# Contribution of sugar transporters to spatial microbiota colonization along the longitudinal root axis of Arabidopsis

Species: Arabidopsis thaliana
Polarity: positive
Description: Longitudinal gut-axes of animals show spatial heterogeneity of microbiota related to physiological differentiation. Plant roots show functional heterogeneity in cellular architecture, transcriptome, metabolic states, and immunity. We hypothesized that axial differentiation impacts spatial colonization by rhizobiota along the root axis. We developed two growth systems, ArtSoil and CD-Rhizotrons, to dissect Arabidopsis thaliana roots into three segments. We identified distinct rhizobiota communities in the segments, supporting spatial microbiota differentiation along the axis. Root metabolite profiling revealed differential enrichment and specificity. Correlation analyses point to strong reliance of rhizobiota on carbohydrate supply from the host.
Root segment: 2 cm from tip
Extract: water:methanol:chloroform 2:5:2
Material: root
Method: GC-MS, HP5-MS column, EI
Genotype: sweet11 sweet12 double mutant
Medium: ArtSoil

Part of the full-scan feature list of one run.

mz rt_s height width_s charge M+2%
314.1 519 1.3e6 1 1 14
283.0 519 4.0e5 1 1 14
207.0 519 3.2e5 1 1 17
193.0 519 2.2e5 1 1 22
191.0 519 1.8e5 1 1 -
225.0 519 1.6e5 1 1 -
211.0 519 1.5e5 1 1 8
227.0 519 4.9e4 1 1 9
269.0 519 4.8e4 1 1 12
221.1 519 4.3e4 1 1 18
181.0 519 3.1e4 1 1 25
179.0 519 2.3e4 1 - -
253.0 519 2.1e4 2 1 -
267.0 519 2.1e4 1 1 -
255.0 519 1.8e4 1 1 12
130.0 523 1.6e4 2 - -
146.1 523 1.5e4 1 - -
183.0 527 1.5e4 1 - -
174.1 541 3.7e4 2 1 9
147.1 542 3.7e5 2 1 9
73.1 542 9.2e4 2 1 -
247.1 542 5.2e4 1 1 12
172.0 542 1.8e4 1 - -
73.1 545 7.2e4 2 1 -
341.0 546 1.4e5 2 1 22
429.1 546 6.7e4 2 1 -
325.0 546 2.9e4 2 1 26
431.1 546 2.2e4 2 1 12
292.1 557 1.3e4 1 1 16
189.1 557 1.6e4 1 1 21
184.0 559 1.6e4 2 1 8
245.1 562 2.7e4 1 1 10
221.1 567 3.0e4 1 1 14
355.1 567 1.4e4 1 1 25
281.0 567 1.6e4 2 1 20
215.1 570 6.1e4 1 1 6
132.0 570 1.6e4 1 - -
73.1 571 6.0e4 2 1 -
145.1 571 4.1e5 1 1 -
115.1 571 4.0e5 1 1 10
97.1 571 3.7e5 1 1 3
127.1 571 2.2e5 1 - -
129.1 571 1.6e5 2 1 17
69.1 571 1.2e5 2 - -
111.1 571 8.6e4 2 1 29
128.1 571 7.7e4 2 - -
109.1 571 7.7e4 1 - -
72.1 571 5.1e4 2 - -
71.1 571 4.7e4 2 - -
83.1 571 3.6e4 2 - -
87.1 571 3.1e4 1 1 20
201.2 571 2.8e4 1 1 2
85.1 571 2.6e4 1 - -
114.1 571 2.4e4 1 - -
84.1 571 2.4e4 2 - -
95.1 571 1.7e4 1 - -
110.1 571 1.6e4 2 - -
96.1 571 1.5e4 1 - -
70.1 571 1.5e4 2 - -
204.1 576 1.8e5 2 1 9
218.1 576 1.1e5 2 1 9
73.1 576 7.1e4 2 1 -
100.0 576 2.2e4 2 - -
188.1 576 1.9e4 1 - -
156.1 579 3.3e4 1 1 5
221.1 579 1.7e4 1 1 15
221.1 589 2.0e4 2 1 14
201.1 590 3.0e4 1 1 7
73.1 594 4.3e4 2 - -
218.1 594 4.2e4 2 - -
219.1 594 4.0e4 2 1 13
117.0 594 2.2e4 2 1 6
291.1 594 1.7e4 2 - -
147.1 600 1.2e5 2 1 10
221.1 600 7.3e4 2 1 13
73.1 600 5.9e4 2 1 -
281.0 600 2.6e4 2 1 -
355.1 600 1.7e4 2 1 21
267.0 600 1.6e4 2 1 17
261.1 600 1.6e4 2 1 14
201.1 602 3.7e4 2 1 7
145.1 602 1.7e4 2 - -
160.1 613 1.8e4 1 1 6
218.1 624 4.1e4 2 1 9
243.1 628 2.1e4 1 1 14
155.1 647 7.1e4 2 1 4
73.1 647 3.4e4 2 - -
207.0 654 1.9e4 4 1 14
281.0 654 2.6e5 2 1 18
327.0 654 9.5e4 2 1 24
415.1 654 8.3e4 2 1 30
503.2 654 6.2e4 2 1 -
341.0 654 5.7e4 2 1 24
399.0 654 3.3e4 2 1 -
221.1 654 3.1e4 2 1 16
505.2 654 2.2e4 2 1 16
325.0 654 1.5e4 2 1 -
147.1 656 5.1e5 2 1 9
73.1 656 4.6e5 2 1 14
233.1 656 2.4e5 2 1 10
245.1 656 1.3e5 2 1 11
189.1 656 9.8e4 2 - -
190.1 656 8.0e4 2 - -
133.0 656 7.4e4 2 1 11
191.1 656 6.7e4 2 1 8
175.0 656 5.6e4 2 1 18
335.1 656 5.4e4 2 1 16
307.1 656 4.3e4 2 1 15
265.1 656 4.0e4 2 1 16
101.0 656 3.9e4 2 1 14
217.1 656 3.6e4 2 1 14
117.0 656 3.0e4 2 1 16
263.1 656 3.0e4 2 1 -
171.0 656 2.6e4 2 1 19
131.0 656 2.3e4 2 - -
306.1 656 2.2e4 2 - -
143.0 656 1.7e4 2 1 22
319.1 656 1.7e4 2 1 16
174.1 661 1.4e4 2 1 9
73.1 662 5.9e4 2 1 -
117.1 662 3.6e4 2 1 8
116.1 662 2.0e4 2 - -
111.0 662 2.1e4 2 1 5
141.1 662 1.3e4 2 - -
97.1 667 8.0e4 2 1 6
75.0 667 6.6e4 2 1 -
69.1 667 3.7e4 2 - -
139.1 667 3.3e4 2 1 28
125.1 667 2.1e4 2 - -
127.1 667 1.8e4 2 1 -
129.0 667 1.5e4 2 - -
159.1 667 1.6e5 2 1 5
73.1 667 9.4e4 2 1 -
83.1 667 9.0e4 2 1 3
155.1 667 8.6e4 2 1 5
216.1 667 6.1e4 2 1 6
245.1 667 5.2e4 2 1 7
143.0 667 4.9e4 2 1 25
215.1 667 4.9e4 2 - -
117.0 667 3.4e4 2 1 9
213.1 667 2.4e4 2 - -
231.1 667 2.4e4 2 1 8
111.1 667 2.0e4 2 1 -
229.1 667 1.4e4 2 1 -
191.1 668 1.4e4 2 1 14
232.1 675 1.9e5 2 1 9
218.1 675 3.5e4 2 1 9
100.1 675 2.7e4 2 1 6
202.0 675 1.5e4 2 1 26
188.1 675 1.5e4 2 1 14
73.1 675 1.0e5 3 1 -
156.1 676 3.6e5 2 1 5
258.1 676 4.1e4 2 1 10
230.1 676 3.1e4 2 1 -
84.0 677 2.3e4 2 1 -
174.1 677 2.2e4 2 - -
174.1 680 3.4e4 2 1 9
159.1 683 2.0e4 2 1 7
173.1 683 6.0e4 2 1 6
73.1 683 5.6e4 2 1 -
97.1 683 4.5e4 2 1 19
155.1 683 4.3e4 2 1 -
117.0 683 3.0e4 2 1 9
229.1 683 2.2e4 2 1 -
245.1 683 2.1e4 2 1 7
231.1 683 1.9e4 2 1 7
157.0 683 1.7e4 2 1 -
83.1 683 1.7e4 2 - -
213.1 683 1.6e4 2 1 -
111.1 683 1.3e4 2 1 29
314.1 684 2.0e4 2 1 17
263.2 688 7.2e4 2 1 7
239.0 691 1.9e4 2 1 9
221.1 698 4.8e4 2 1 13
207.0 698 2.2e4 2 1 12
383.2 707 2.1e4 2 1 10
363.1 707 1.8e4 2 1 6
148.1 708 2.0e5 2 1 1
174.1 708 9.3e4 2 1 5
133.1 708 1.7e4 2 - -
184.0 709 1.4e4 2 1 6
342.1 723 3.8e4 1 1 15
239.0 723 2.7e4 2 1 11
246.1 731 2.1e5 2 1 9
73.1 731 6.1e4 2 1 -
128.1 731 4.1e4 2 - -
156.1 731 3.5e4 2 1 14
230.1 731 2.2e4 2 1 11
348.1 731 1.7e4 2 1 18
117.0 743 2.7e4 2 1 8
257.2 743 3.5e4 1 1 7
147.1 750 1.5e5 3 - -
355.1 750 3.7e5 2 1 24
73.1 750 1.6e5 2 1 -
221.1 750 1.3e5 2 1 14
281.0 750 1.1e5 2 1 17
401.0 750 8.9e4 2 1 29
415.1 750 3.5e4 2 1 -
267.0 750 2.9e4 2 1 19
327.0 750 2.8e4 2 1 21
207.0 750 2.4e4 2 1 14
384.9 750 1.5e4 2 1 -
73.1 760 3.8e4 3 - -
116.1 760 2.0e4 2 - -
231.1 760 2.0e4 2 1 13
173.1 772 2.8e4 2 1 9
156.1 772 1.9e4 2 - -
155.1 772 1.5e4 2 - -
292.2 775 1.8e4 2 1 8
277.2 775 3.8e4 2 1 8
73.0 775 3.6e4 3 - -
97.1 778 2.1e4 2 1 21
204.1 782 6.2e4 1 1 10
217.1 782 5.6e4 1 1 10
73.1 782 5.5e4 2 1 -
333.1 782 1.6e4 1 1 16
221.1 785 2.9e4 1 - -
207.0 785 1.4e4 2 - -
147.1 795 2.4e5 2 1 9
73.1 795 2.1e5 2 1 -
205.1 795 1.3e5 2 1 13
227.1 795 9.3e4 2 1 22
203.1 795 7.6e4 2 - -
129.1 795 5.8e4 2 - -
204.1 795 5.6e4 2 - -
317.2 795 4.1e4 2 1 -
156.1 795 3.5e4 2 - -
219.1 795 2.7e4 2 1 -
155.1 795 2.6e4 2 - -
133.0 795 2.6e4 2 - -
191.1 795 2.4e4 2 1 11
128.1 795 2.3e4 2 - -
131.0 795 1.7e4 2 - -
157.0 795 1.7e4 2 - -
216.1 795 1.6e4 1 - -
190.1 795 1.5e4 2 - -
126.1 795 1.4e4 2 - -
217.1 796 2.5e5 2 - -
319.2 796 1.2e5 2 1 14
103.0 796 8.8e4 2 1 6
307.2 796 7.1e4 2 1 14
218.1 796 6.7e4 2 - -
189.1 796 5.1e4 2 - -
117.0 796 3.3e4 2 1 10
277.1 796 2.2e4 2 1 22
332.2 796 1.9e4 2 1 17
243.1 796 1.9e4 2 - -
117.0 806 2.1e4 2 1 9
243.1 810 1.2e5 2 1 -
171.1 810 1.2e5 2 1 11
100.0 810 5.5e4 2 1 6
186.1 810 4.6e4 2 1 26
341.1 811 1.9e4 2 1 17
217.1 811 2.5e4 2 - -
205.1 811 2.2e4 2 1 -
156.1 814 3.1e5 2 1 5
155.1 814 1.6e5 2 - -
245.1 814 9.8e4 2 1 10
203.1 814 3.9e4 2 - -
128.0 814 2.8e4 2 - -
131.0 814 2.7e4 2 - -
347.2 814 2.6e4 2 1 16
229.1 814 1.9e4 2 - -
126.0 814 1.8e4 2 - -
227.1 814 1.7e4 2 - -
145.1 814 1.6e4 2 - -
100.0 814 1.5e4 2 - -
139.1 814 1.5e4 2 - -
73.1 814 1.7e5 2 1 -
149.0 814 1.6e4 3 - -
133.0 814 1.6e4 2 - -
257.1 814 1.4e4 2 - -
217.1 815 3.0e5 1 1 11
232.1 815 3.2e4 2 1 10
450.2 815 2.6e4 1 1 22
305.1 815 1.8e4 2 - -
191.1 815 1.8e4 1 1 11
253.0 815 1.8e4 2 1 21
295.1 821 5.6e4 2 1 11
317.1 821 2.6e4 1 1 11
149.0 821 1.7e4 2 1 13
201.1 821 1.7e4 2 1 10
221.1 821 1.5e4 2 1 10
121.1 829 4.7e4 2 1 2
120.0 829 4.4e4 2 - -
91.1 829 1.6e4 2 - -
214.1 830 6.0e4 2 1 3
77.1 830 4.8e4 2 - -
93.1 830 1.4e4 2 - -
204.1 832 1.4e4 2 - -
73.1 833 1.7e5 2 1 -
147.1 833 1.5e5 2 1 8
221.1 833 1.3e5 2 1 13
295.1 833 2.2e4 2 1 22
325.0 833 1.9e4 2 1 -
429.1 834 2.5e5 2 1 28
355.1 834 1.3e5 2 1 24
341.0 834 9.0e4 2 1 23
281.0 834 6.5e4 2 1 18
207.0 834 5.3e4 2 1 12
401.0 834 4.1e4 2 1 26
267.0 834 2.2e4 2 1 17
475.0 834 1.8e4 2 1 -
459.0 834 1.7e4 2 1 -
273.1 841 7.8e4 2 1 10
73.1 841 4.8e4 2 1 -
375.1 841 1.8e4 2 1 19
363.2 841 1.7e4 2 1 17
347.1 841 1.8e4 2 1 23
132.0 845 1.4e4 2 - -
258.2 845 6.6e4 2 1 6
73.1 845 3.3e4 2 - -
285.2 845 3.3e4 2 1 7
117.0 845 3.1e4 2 1 6
73.1 857 5.4e4 2 1 -
173.0 857 2.2e4 2 1 9
290.1 857 2.0e4 2 1 12
157.0 857 1.7e4 2 1 9
316.1 857 1.4e4 2 1 12
221.1 863 2.4e4 2 1 14
245.1 864 1.6e4 2 1 14
217.1 869 2.0e4 2 - -
217.1 872 5.9e4 2 1 10
73.1 872 4.8e4 2 - -
103.1 872 4.5e4 2 1 6
307.2 872 4.4e4 2 1 14
205.1 875 1.4e4 2 1 -
261.1 876 1.4e4 2 - -
73.1 876 1.0e5 2 1 -
188.1 876 3.8e4 1 - -
187.1 876 2.9e4 2 - -
189.1 876 2.4e4 2 - -
201.1 876 1.5e4 2 - -
331.2 876 1.0e5 1 1 16
431.2 876 2.9e4 1 1 23
446.2 876 2.7e4 2 1 21
243.1 876 2.4e4 2 1 -
100.0 876 2.3e4 2 - -
217.1 877 4.9e4 3 1 -
307.2 877 3.8e4 2 1 16
103.0 877 3.2e4 2 1 7
204.1 882 4.0e4 3 - -
130.0 885 2.4e4 2 - -
190.0 885 2.0e4 2 - -
143.0 885 1.5e4 2 - -
319.2 885 1.1e6 2 1 15
205.1 885 7.2e5 2 1 10
73.1 885 5.6e5 2 1 -
147.1 885 4.7e5 2 1 9
160.1 885 3.7e5 2 1 5
217.1 885 3.2e5 2 1 10
103.1 885 1.3e5 2 1 17
157.1 885 1.2e5 2 1 10
129.0 885 1.1e5 2 - -
229.1 885 9.8e4 2 - -
117.0 885 9.1e4 2 1 9
204.1 885 7.9e4 2 - -
189.1 885 7.7e4 2 - -
133.0 885 7.0e4 2 1 8
291.1 885 4.3e4 2 1 18
191.1 885 4.3e4 2 1 11
307.1 885 4.1e4 2 1 14
231.1 885 3.9e4 2 - -
305.1 885 3.7e4 2 - -
277.1 885 3.4e4 2 - -
89.0 885 3.2e4 2 1 8
364.2 885 3.1e4 2 - -
230.1 885 2.8e4 2 - -
201.1 885 2.5e4 2 - -
274.1 885 2.5e4 2 - -
131.0 885 2.5e4 2 - -
262.1 885 2.4e4 2 1 11
216.1 885 2.3e4 2 - -
233.1 885 2.1e4 2 - -
221.1 885 1.8e4 2 1 14
163.0 885 1.8e4 2 1 13
365.2 885 1.5e4 2 - -
306.1 885 1.5e4 2 - -
234.1 885 1.3e4 2 - -
374.2 885 1.3e4 2 1 -
217.1 890 1.5e4 2 - -
73.1 894 1.0e5 2 1 -
129.0 894 1.8e4 2 - -
157.0 894 1.8e4 2 1 11
133.0 894 1.6e4 2 - -
117.0 894 1.4e4 3 1 15
319.1 895 1.4e5 2 1 15
205.1 895 1.0e5 2 1 14
160.1 895 4.7e4 2 1 5
217.1 895 4.2e4 2 1 12
103.1 895 3.4e4 2 1 11
229.1 895 1.4e4 2 - -
204.1 895 1.4e4 2 - -
147.0 908 1.6e5 2 1 9
73.1 908 1.6e5 2 1 -
221.1 908 1.2e5 2 1 14
267.0 908 2.0e4 2 1 20
325.0 908 1.5e4 2 1 -
281.0 908 2.0e5 2 1 18
429.1 908 9.4e4 2 1 30
